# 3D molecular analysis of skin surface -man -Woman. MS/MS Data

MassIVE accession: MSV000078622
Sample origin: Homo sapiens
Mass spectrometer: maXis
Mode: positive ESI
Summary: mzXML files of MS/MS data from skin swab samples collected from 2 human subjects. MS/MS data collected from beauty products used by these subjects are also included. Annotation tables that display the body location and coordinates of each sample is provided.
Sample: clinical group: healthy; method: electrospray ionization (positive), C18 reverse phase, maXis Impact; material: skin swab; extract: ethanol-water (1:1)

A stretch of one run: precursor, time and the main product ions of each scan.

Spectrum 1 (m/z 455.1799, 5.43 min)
strong (>30%): 115.0889 116.0665 125.0981 139.1134 151.0495 160.0451 187.1010 237.1533 259.2081 261.0439 275.1940 295.1895 311.1823 321.9595 325.1883 332.9529 335.9698 339.1946 342.0887 355.4145 365.0529 376.2239 376.8804 380.2877 393.2094 420.3203 429.4055 432.7853 435.1523 445.7180 453.1640 453.2869
medium (5-30%): 293.1485 453.2106

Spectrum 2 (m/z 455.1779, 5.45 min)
strong (>30%): 132.1042 161.8096 172.0278 202.9575 207.1147 234.1078 250.8663 262.9281 282.9192 298.0168 333.2216 350.8560 371.9632 393.2369 395.0424 397.3516 403.2281 413.2879 423.3149 435.2644 440.3567 453.2233 453.3376 455.1844
medium (5-30%): 255.0663 270.7980 453.1470

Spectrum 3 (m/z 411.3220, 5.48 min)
strong (>30%): 135.0180 207.1435 234.2177 253.0714 272.0670 297.0834 310.1268 343.1314 350.9123 355.1297 364.1830 375.8962 376.2166 379.2022 381.0567 386.7375 402.9927 404.1720 409.2136
medium (5-30%): 140.0421 193.8847 272.1557 282.2404 348.3300 350.3384 371.0431 376.4443 388.2809 407.9253

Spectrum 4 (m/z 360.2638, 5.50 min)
strong (>30%): 114.0942 127.1116 132.1167 141.0919 204.0789 207.0747 247.0267 252.0783 271.0504 301.0305 315.1866 326.1689 335.9664 340.3576 343.2309

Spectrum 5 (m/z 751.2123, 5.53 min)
strong (>30%): 437.1904
medium (5-30%): 94.0876 136.0813 151.0153 223.0255 227.1244 253.2042 302.1882 322.2739 332.8477 337.1071 339.1068 343.2603 345.9940 353.2720 354.2264 367.2349 367.8720 369.2703 379.2485 433.2368 433.2741 438.1909 439.2029 443.1172 459.0034 598.0702 646.8346 647.6193 649.2560 659.9990 713.9666 721.2484 730.3676 734.0884 749.4805

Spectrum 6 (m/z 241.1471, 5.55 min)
strong (>30%): 149.0654 169.0732 195.0475 198.9717 224.1295 239.1465

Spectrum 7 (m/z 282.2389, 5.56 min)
strong (>30%): 123.1054 125.0994 135.0989 157.1283 157.9876 161.1371 171.1391 181.1555 221.0301 221.0863 225.0003 236.1647 243.2599 247.2394 251.1314 261.0506 265.2600

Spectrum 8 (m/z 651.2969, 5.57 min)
strong (>30%): 135.0017 159.1175 273.2136 310.8770 313.2816 337.1027 351.2066 354.3199 403.1562 435.2147 442.7654 443.2386 481.4666 501.2003 509.1032 595.8433 613.2909 618.3526 649.3480
medium (5-30%): 173.9174 221.1335 335.2043 338.1071 393.2055 394.2123 428.9398 433.2284 436.2781 444.2405 449.2722 463.2751 535.3586 543.2609 595.7267 648.5209 649.4357

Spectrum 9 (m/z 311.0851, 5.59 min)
strong (>30%): 131.0063 142.9418 149.0992 197.0645 200.9242 205.9250 260.0545 271.1845 273.1476 280.9977 281.1579 293.1995 299.0688 309.1320
medium (5-30%): 82.1041 220.0044 235.1715 294.8612 309.1670

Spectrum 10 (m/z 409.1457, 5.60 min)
strong (>30%): 237.0061 283.1133 297.9514 311.1260 331.1578 341.1617 343.1383 354.3834 366.2437 369.1208 389.2692 390.2710 398.8642 406.2786 407.2378
medium (5-30%): 183.1184 387.2890 407.2056

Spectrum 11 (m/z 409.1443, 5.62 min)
strong (>30%): 78.9243 140.0655 181.0134 201.9269 215.8917 253.0458 257.2351 279.2360 293.2098 306.1096 312.1765 315.8897 343.1126 358.2337 372.2473 385.2827 388.1159 390.2357 406.2386 406.3911 407.2136 407.2419
medium (5-30%): 84.1195 399.2738 399.7034

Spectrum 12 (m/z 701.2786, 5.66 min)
strong (>30%): 107.0910 233.8856 295.7881 297.1175 331.1615 341.2427 363.2567 376.1467 396.1823 407.1215 412.2408 427.2310 432.2390 435.1980 498.3130 511.0806 515.3317 516.3757 521.9982 527.9849 539.3081 540.3116 547.3175 553.2366 555.8139 585.2479 601.2959 609.9836 638.3245 641.2288 662.3575 683.4126 698.3464 698.4087 699.3345
medium (5-30%): 252.1224

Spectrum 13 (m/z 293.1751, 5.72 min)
strong (>30%): 160.1351
medium (5-30%): 125.1004 133.1033 140.1094 151.1156 161.1320 163.1108 248.8126 265.1335 273.2085 275.2172 291.1317 293.1725
weak (<5%): 235.0070 248.8879 275.7126

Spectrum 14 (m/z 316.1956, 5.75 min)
strong (>30%): 100.0786 165.1502 245.1940 277.0027 290.1783 296.2960 298.1406 314.1944 314.3071
medium (5-30%): 131.8939 149.0677 198.8957 207.0317 214.8025 239.1924 255.0568 268.9608 274.9464 277.1418 279.2361 295.1793 297.2959 299.1585 301.6729

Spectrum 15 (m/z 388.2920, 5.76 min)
strong (>30%): 269.2472
medium (5-30%): 97.0737 133.1056 134.8885 143.1057 155.0226 163.1158 172.1113 181.9491 207.1233 213.0446 213.0707 217.1889 227.0644 270.2537 285.2032 295.6821 318.3598 321.1602 333.7341 338.1473 344.9583 350.1706 352.9989 357.1499 358.2451 362.2827 373.2693 384.4591 385.9550 386.3421

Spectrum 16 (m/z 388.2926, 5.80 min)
strong (>30%): 95.0881 269.2492 270.2383 358.7422 378.1910
medium (5-30%): 97.1011 132.8279 137.9142 218.9637 219.0992 250.9703 259.0767 270.2598 272.7334 298.0201 331.2230 334.3958 341.8678 353.7955 354.1624 361.8773 369.0367 372.6811 384.3457 386.1072 386.2010

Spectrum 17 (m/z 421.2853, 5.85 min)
strong (>30%): 137.8932 173.0968 202.0993 210.8485 217.0833 217.1126 227.0703 231.0638 233.1587 280.1078 285.1056 300.9680 311.2208 319.2799 320.2834 339.2495 341.2462 350.0810 363.1580 365.2467 366.0457 377.0966 379.6746 410.2189 419.2438 419.2772 419.3171
medium (5-30%): 353.1632 354.6682

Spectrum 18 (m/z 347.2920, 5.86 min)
strong (>30%): 124.9979 135.1173 159.1199 188.9920 213.1635 214.7732 220.1963 255.8549 265.1365 267.2306 281.3014 287.7392 289.1513 292.3040 298.3122 310.2596 310.3017 320.7430 328.3318 330.1808 331.3244 344.9507 345.0504 345.0779 345.1133 345.1465 345.2575 345.3203

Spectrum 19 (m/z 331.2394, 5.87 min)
strong (>30%): 133.1170 163.1284 165.0581 219.0315 221.2251 248.0157 267.0810 286.0876 289.1519 313.2814 314.9425 329.2593
medium (5-30%): 239.2600 268.9705 271.2009 273.7597 285.9227 290.1546 291.1586 307.1653 329.1474 329.2143

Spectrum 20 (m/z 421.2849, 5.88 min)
strong (>30%): 138.9396 164.1618 249.0728 261.1240 267.0867 267.1133 296.2979 301.9421 317.0045 318.2812 318.3203 318.8708 320.9316 339.1209 355.1552 363.3353 365.0981 377.3359 385.2511 396.1819 403.2836 403.3195 419.2353
medium (5-30%): 192.1068 263.7125 289.7036 333.0033 358.8211 408.4713

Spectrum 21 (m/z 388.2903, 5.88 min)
strong (>30%): 102.1011 207.8310 269.2498 271.2629 283.2604
medium (5-30%): 108.0505 112.9935 123.0566 139.1155 167.1430 175.9859 184.0512 193.9897 215.1523 233.0826 243.1694 261.0983 264.1587 269.2902 270.2480 270.9320 290.9818 296.7228 302.0217 325.2668 325.9131 327.1177 331.1430 333.1740 339.3372 342.7475 345.1648 348.9498 368.3601 371.1841 386.3246

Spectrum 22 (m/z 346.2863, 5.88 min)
strong (>30%): 263.2313 265.2108 275.2365 287.1958 289.1501 292.3038 296.2089 304.9962 310.3365 311.3294 311.9863 328.1731 328.3225 329.3313 341.0181 344.1673 344.3260

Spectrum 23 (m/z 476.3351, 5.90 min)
strong (>30%): 128.1680 135.0016 135.0733 166.1361 171.0998 215.1379 216.9279 258.9966 283.2639 284.2562 294.8920 333.1706 351.1318 353.1221 363.2073 371.3033 376.7373 387.2146 388.1471 393.1855 402.9123 403.2479 410.1739 414.2066 416.6970 417.9735 418.3356 426.0840 466.7177 474.3450
medium (5-30%): 351.2287

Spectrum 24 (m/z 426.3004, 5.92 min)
strong (>30%): 102.0932 108.0920 111.0811 119.9617 121.1043 123.1207 142.9415 167.1096 204.0958 209.1155 216.0612 223.1353 270.0453 295.1586 303.9547 307.2648 308.2668 309.2615 322.3022 337.8690 348.9761 357.1534 359.1003 360.1985 370.1538 381.2116 383.0088 384.1936 384.2677 385.2020 385.2279 387.1324 387.1676 406.2866 422.9720
medium (5-30%): 423.3364

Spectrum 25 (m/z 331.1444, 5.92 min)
strong (>30%): 127.0778 250.0317 250.9829 268.8694 276.1586 289.1674 297.1036 313.1805 315.1968
medium (5-30%): 146.9470 230.1391 245.1004 255.8613 262.1897 270.2644 288.1985 290.3036

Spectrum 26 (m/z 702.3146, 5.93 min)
strong (>30%): 144.0690 171.0894 207.0717 227.1946 227.2232 231.1122 252.1760 283.1200 301.9493 310.1370 324.1769 337.2037 349.1173 349.1880 353.1866 421.3407 448.8364 462.0991 465.2228 465.2915 476.3755 510.3159 519.3598 531.3370 593.0289 605.2988 605.6072 613.0934 644.4626 669.4128 683.4331 698.4084 699.4238 699.4922 700.1660 700.4186

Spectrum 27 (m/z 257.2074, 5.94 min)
strong (>30%): 79.8800 92.9906 128.9148 143.1080 199.1651 225.1463 228.1360 233.7425 237.1916 237.2236 255.2251
medium (5-30%): 80.0205

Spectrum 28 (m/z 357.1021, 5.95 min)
strong (>30%): 177.9953 237.1285 254.2848 259.1310 266.2100 269.2413 295.1790 296.1815 296.2995 297.2167 297.2990 302.3019 313.1931 314.1860 315.1684 316.1937 318.9811 320.2298 321.3275 331.1902 331.2880 332.2006 338.3400 340.3412 353.1555 355.1374 355.2378 355.2679 355.3354
medium (5-30%): 258.0366 331.7264 355.2003

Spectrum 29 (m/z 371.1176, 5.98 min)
strong (>30%): 129.0910 156.1393 163.8484 237.1622 239.2537 253.2176 254.9802 275.1111 281.2449 282.2499 307.7444 313.3235 314.8964 328.2163 331.1431 354.2783 354.3404 368.1807 369.2009 369.2697 369.3042 371.1190
medium (5-30%): 151.9360 255.2249 272.1782 283.7061 284.3164 355.0578

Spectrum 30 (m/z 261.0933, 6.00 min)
strong (>30%): 109.1038 131.0040 158.9968 203.0253 219.1315 259.0814 259.1277 259.1620 261.0919
medium (5-30%): 211.1490

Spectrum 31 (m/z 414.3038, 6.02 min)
strong (>30%): 185.0867 190.0411 193.1647 193.9204 206.8540 295.2602 296.2682 323.1672 345.1131 352.0869 357.1495 358.1581 371.1613 373.1729 395.3704 399.2218 411.3441
medium (5-30%): 267.8945 297.2613 344.6623 354.2634 363.1730

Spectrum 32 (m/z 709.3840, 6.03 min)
strong (>30%): 128.9532 134.0876 150.9711 227.1271 245.1377 247.1764 249.8208 255.2059 277.1779 278.9865 331.1685 372.1664 385.0754 396.2454 407.0288 415.1708 428.2101 457.2947 461.1198 482.1082 487.2910 503.2288 503.3225 525.3174 526.2848 533.3507 534.9207 575.1528 593.3582 647.2792 656.4294 689.3867 705.3671 706.4669 707.3505 707.4150

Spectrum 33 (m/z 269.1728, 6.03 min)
strong (>30%): 121.0166 197.0253 209.1183 233.2376 253.2198 267.1598
medium (5-30%): 165.9643

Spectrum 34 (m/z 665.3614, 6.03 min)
strong (>30%): 209.0406 266.9930 287.1723 300.0779 349.1655 355.1510 356.1573 369.1742 373.1152 375.1706 429.2237 437.2549 475.3074 479.3072 495.8458 496.1737 504.2918 505.0607 507.3755 525.2809 534.2029 544.9268 557.3439 564.3563 569.4687 590.1633 602.1008 614.2714 636.7714 639.1890 647.4312 662.3994 663.3458 663.4088
medium (5-30%): 456.2315 575.9119

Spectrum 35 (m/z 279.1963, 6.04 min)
strong (>30%): 91.0607 95.0919 97.1030 105.0762 109.1080 121.0691 123.1277 133.1008 135.1148 137.1347 138.1409 147.1158 153.0885 153.1303 161.1266 163.1486 173.1543 177.1334 181.8146 191.1481 196.1491 201.1667 207.0657 207.1459 208.9312 209.1613 221.0355 223.1655 236.9538 238.1407 243.2167 245.1158 254.0576 262.2184 277.2209 279.1924

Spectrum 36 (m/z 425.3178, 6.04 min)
strong (>30%): 322.3083
medium (5-30%): 99.0480 100.9822 121.1042 139.9789 147.1206 199.1284 207.1431 226.9501 235.2964 236.9875 244.8728 256.8902 260.7993 265.2529 279.2323 283.1699 297.2131 302.7344 307.1476 307.2515 308.2576 323.3155 324.3164 340.2138 351.1762 357.1465 358.1541 380.1902 383.2616 387.1320 398.2640 407.2093 423.1518 423.2746 423.3770

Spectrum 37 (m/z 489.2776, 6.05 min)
strong (>30%): 119.0871 135.0801 137.0974 158.0147 201.8983 222.9924 225.1550 236.9967 309.1737 315.7621 323.0204 328.0217 331.9800 348.2438 372.0280 374.9546 375.1743 383.1564 389.1550 393.9471 406.1853 407.2615 410.8233 416.1078 419.1782 419.2067 424.1840 426.1412 428.3253 430.9196 440.1640 445.6544 446.9072 447.1848 487.3127
medium (5-30%): 449.2450

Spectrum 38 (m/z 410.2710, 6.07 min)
strong (>30%): 109.0644 132.1041 175.1080 181.0481 195.1416 211.1172 219.0402 244.1728 261.1562 265.2789 323.2316 326.0497 327.2294 332.2811 335.9476 342.2135 345.1981 345.9861 349.9393 353.1929 358.7721 365.2617 368.7919 369.1741 371.1680 389.1786 393.2484 393.9788 399.7706 400.1646 404.9478 407.3379 407.3901

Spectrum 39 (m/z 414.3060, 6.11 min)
strong (>30%): 101.1163 119.9660 127.1204 139.0593 191.0685 213.1751 251.8916 281.2470 287.0712 290.9922 295.2647 295.3056 295.9214 296.2878 305.1875 325.1486 341.0587 351.1653 357.1466 367.0858 367.1697 372.1646 374.2193 388.1784 412.2082 412.3254

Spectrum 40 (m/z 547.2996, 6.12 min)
strong (>30%): 135.0086 195.1000 268.2570 293.2097 303.3340 317.2208 318.6543 321.3455 321.6809 324.1590 325.9816 357.1534 357.7214 358.1318 386.0915 404.0515 410.0657 413.0935 416.2908 420.0753 422.9311 431.2299 444.1731 445.2054 449.3297 464.2146 465.7766 477.2792 483.9539 498.2860 502.5506 544.2071 544.3371 545.3384 545.3510
medium (5-30%): 423.3158
